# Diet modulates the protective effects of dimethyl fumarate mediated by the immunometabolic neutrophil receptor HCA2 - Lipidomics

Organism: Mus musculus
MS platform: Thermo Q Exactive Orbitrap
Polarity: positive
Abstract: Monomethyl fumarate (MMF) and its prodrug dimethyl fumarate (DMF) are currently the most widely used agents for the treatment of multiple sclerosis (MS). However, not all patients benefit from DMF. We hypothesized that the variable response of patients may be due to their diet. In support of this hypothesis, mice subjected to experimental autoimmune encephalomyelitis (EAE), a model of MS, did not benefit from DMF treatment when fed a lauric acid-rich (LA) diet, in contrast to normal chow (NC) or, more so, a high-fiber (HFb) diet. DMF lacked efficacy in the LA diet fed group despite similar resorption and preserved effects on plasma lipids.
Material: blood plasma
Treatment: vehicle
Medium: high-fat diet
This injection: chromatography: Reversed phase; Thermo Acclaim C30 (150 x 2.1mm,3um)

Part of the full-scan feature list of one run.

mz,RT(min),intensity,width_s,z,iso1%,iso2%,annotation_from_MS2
1339.202,21.47,5.4e7,11,1,97,106,
1937.771,21.47,4.4e7,11,1,157,-,
1315.205,21.52,2.1e9,14,1,100,50,C90H156NO4+
666.619,21.52,1.8e9,14,1,50,13,CE 18:2; C45H76O2 [M+NH4]+
1963.787,21.52,2.0e8,11,1,146,-,
1017.936,21.52,1.3e8,14,1,79,32,
1298.179,21.52,3.5e7,14,1,103,52,
1368.237,21.52,2.6e7,17,1,46,-,
649.592,21.52,2.5e7,14,1,55,-,
1911.755,21.52,1.4e7,11,1,136,-,
693.637,21.57,2.8e7,17,1,25,-,
719.652,21.57,1.6e7,14,1,29,-,
671.573,21.61,1.9e8,17,1,49,-,
1320.156,21.61,9.5e7,17,1,100,47,
888.838,21.61,5.3e7,17,1,64,-,
1968.736,21.61,2.8e7,17,1,146,110,
918.848,21.61,1.8e7,14,1,55,-,TG 55:2; C58H108O6 [M+NH4]+
944.863,21.61,1.5e7,11,1,61,-,
1329.218,21.66,8.4e7,11,1,103,57,
862.822,21.66,5.3e7,11,1,61,-,C55H108NO5+
1304.208,21.66,3.9e7,11,1,62,26,
680.633,21.66,3.9e7,19,1,52,-,
383.367,21.66,3.8e7,11,1,32,-,C28H47+
914.853,21.66,3.0e7,14,1,62,-,
565.555,21.66,2.9e7,11,1,42,9,
589.555,21.66,2.7e7,11,1,41,-,
591.571,21.66,2.3e7,14,1,44,9,
867.778,21.66,1.8e7,11,1,65,-,C55H104NaO5+
893.794,21.66,1.4e7,11,1,60,-,
940.869,21.66,1.3e7,17,1,63,-,
932.864,21.70,1.4e8,14,1,66,23,TG 56:2; C59H110O6 [M+NH4]+
906.849,21.70,1.1e8,11,1,64,21,
1343.227,21.70,3.6e7,22,1,97,-,
937.819,21.70,2.0e7,14,1,55,-,
911.804,21.70,1.4e7,11,-,-,-,
1277.189,21.70,1.4e7,11,-,-,-,
958.880,21.75,2.0e8,14,1,67,24,
880.833,21.75,3.2e7,11,1,63,22,
963.835,21.75,2.7e7,11,1,57,-,C61H112O6 [M+Na]+
397.382,21.75,2.5e7,11,1,32,-,
695.653,21.75,1.4e7,11,1,24,-,
984.895,21.80,4.8e7,14,1,70,-,TG 60:4; C63H114O6 [M+NH4]+
1326.277,21.84,7.0e8,8,1,96,49,
1969.833,21.84,2.3e8,8,1,146,-,
1976.883,21.84,1.7e8,8,1,148,108,
675.677,21.84,1.2e8,11,1,51,12,
1332.236,21.84,4.3e7,17,-,-,-,
1026.995,21.84,3.3e7,11,1,78,-,
1309.250,21.84,3.0e7,17,1,91,51,
1981.823,21.84,2.0e7,11,1,128,42,
942.884,21.84,1.8e7,17,-,-,-,C61H116NO5+
1319.236,21.89,1.3e9,11,1,99,50,
369.351,21.89,1.1e9,14,1,30,4,C27H45+
668.634,21.89,4.5e8,11,1,50,12,CE 18:1; C45H78O2 [M+NH4]+
1019.952,21.89,1.3e8,11,1,79,29,
1324.188,21.89,6.5e7,14,1,100,52,
1302.208,21.89,5.7e7,11,1,102,-,
673.589,21.89,5.5e7,14,1,48,15,
1950.867,21.89,5.3e7,8,1,147,106,
916.869,21.89,5.0e7,14,1,66,-,
1974.788,21.89,2.1e7,14,1,136,-,
864.837,21.89,2.1e7,11,1,66,-,
1293.221,21.93,5.2e8,11,1,97,48,
1943.818,21.93,1.2e8,11,1,143,-,
1300.263,21.93,1.0e8,11,1,93,40,
1917.803,21.93,8.5e7,11,1,146,104,
890.853,21.93,5.2e7,11,1,67,-,
642.618,21.93,4.6e7,14,1,46,10,
1276.193,21.93,4.0e7,14,1,99,49,
1948.766,21.93,2.4e7,19,1,144,-,
617.586,21.93,1.8e7,17,1,45,-,
1926.862,21.93,1.5e7,14,-,-,-,
1267.205,21.98,1.4e8,11,1,95,45,
1298.174,21.98,4.6e7,17,1,98,48,
1891.787,21.98,4.2e7,11,1,142,100,
934.880,21.98,3.7e7,14,1,65,24,
1333.244,21.98,2.5e7,19,1,89,42,
1250.177,21.98,2.3e7,11,1,102,52,
1922.751,21.98,2.2e7,11,1,141,92,
383.367,21.98,1.4e7,14,-,-,-,
746.680,21.98,1.3e7,11,1,57,23,CE 24:4; C51H84O2 [M+NH4]+
960.895,22.03,6.7e7,14,1,70,-,TG 58:2; C61H114O6 [M+NH4]+
986.911,22.03,5.9e7,12,1,67,-,TG 60:3; C63H116O6 [M+NH4]+
1307.234,22.03,3.1e7,12,1,93,-,
1272.160,22.03,2.0e7,14,1,98,46,
1897.745,22.03,1.8e7,12,1,70,34,
1281.221,22.03,1.3e7,17,1,102,64,
908.864,22.03,1.3e7,12,1,61,21,TG 54:0; C57H110O6 [M+NH4]+
645.618,22.07,2.1e7,15,1,47,-,
944.902,22.13,5.4e7,15,1,66,-,
619.603,22.13,4.9e7,12,1,44,-,
970.917,22.13,1.6e7,12,1,68,-,
892.871,22.18,5.5e7,12,1,62,22,
918.886,22.18,5.3e7,15,1,65,-,
593.587,22.18,3.5e7,12,1,41,9,
923.841,22.18,2.6e7,17,1,64,-,
897.826,22.18,2.5e7,12,1,65,-,
949.857,22.18,1.7e7,15,1,67,-,
866.855,22.18,1.4e7,11,1,58,19,
988.928,22.27,2.6e7,14,1,68,25,TG 60:2; C63H118O6 [M+NH4]+
962.912,22.27,2.5e7,11,1,65,24,TG 58:1; C61H116O6 [M+NH4]+
1323.269,22.31,6.6e7,11,1,96,49,
1328.222,22.31,3.0e7,11,1,97,47,
1975.883,22.31,2.1e7,11,1,140,100,
1980.834,22.31,1.7e7,11,1,139,99,
946.918,22.41,2.8e7,14,1,65,23,
647.635,22.41,1.6e7,11,1,49,18,
920.903,22.45,2.3e7,12,1,66,22,
925.858,22.45,1.4e7,12,1,66,21,
